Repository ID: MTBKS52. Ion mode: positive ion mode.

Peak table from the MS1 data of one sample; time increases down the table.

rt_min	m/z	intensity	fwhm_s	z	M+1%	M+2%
14.06	113.017	5.3e1	12	-	-	-
14.07	110.020	6.2e1	11	-	-	-
14.07	102.031	8.1e0	5	-	-	-
14.08	185.994	1.7e1	4	-	-	-
14.09	487.375	2.5e1	8	-	-	-
14.10	526.546	1.9e1	3	-	-	-
14.10	140.998	5.6e1	6	-	-	-
14.10	564.534	2.6e1	6	-	-	-
14.10	488.417	1.5e1	5	-	-	-
14.12	139.992	7.7e1	7	-	-	-
14.12	101.069	3.8e1	3	-	-	-
14.12	165.993	2.2e1	12	-	-	-
14.13	536.512	1.7e1	4	-	-	-
14.14	355.274	1.7e1	4	-	-	-
14.15	111.524	8.4e1	13	-	-	-
14.15	112.520	5.2e1	7	-	-	-
14.16	646.649	1.7e1	4	-	-	-
14.16	100.510	8.0e1	30	-	-	-
14.16	100.016	1.7e1	3	-	-	-
14.16	608.583	1.4e1	4	-	-	-
14.16	514.448	6.1e0	5	-	-	-
14.17	100.011	2.2e1	6	-	-	-
14.17	580.564	2.2e1	6	-	-	-
14.17	498.574	8.1e0	6	-	-	-
14.18	143.965	8.0e1	10	-	-	-
14.18	113.020	5.0e1	6	-	-	-
14.18	243.866	1.8e1	6	-	-	-
14.18	113.514	1.0e1	4	-	-	-
14.20	144.983	3.3e1	7	-	-	-
14.20	619.456	1.8e1	6	-	-	-
14.20	494.438	1.7e1	4	-	-	-
14.21	110.018	6.0e1	6	-	-	-
14.21	158.968	4.2e1	9	-	-	-
14.21	660.658	1.3e1	5	-	-	-
14.21	155.966	1.2e1	4	-	-	-
14.21	591.566	1.2e1	4	-	-	-
14.21	650.713	1.0e1	4	-	-	-
14.21	631.615	1.0e1	4	-	-	-
14.22	241.890	3.9e1	7	-	-	-
14.23	100.022	1.4e1	7	-	-	-
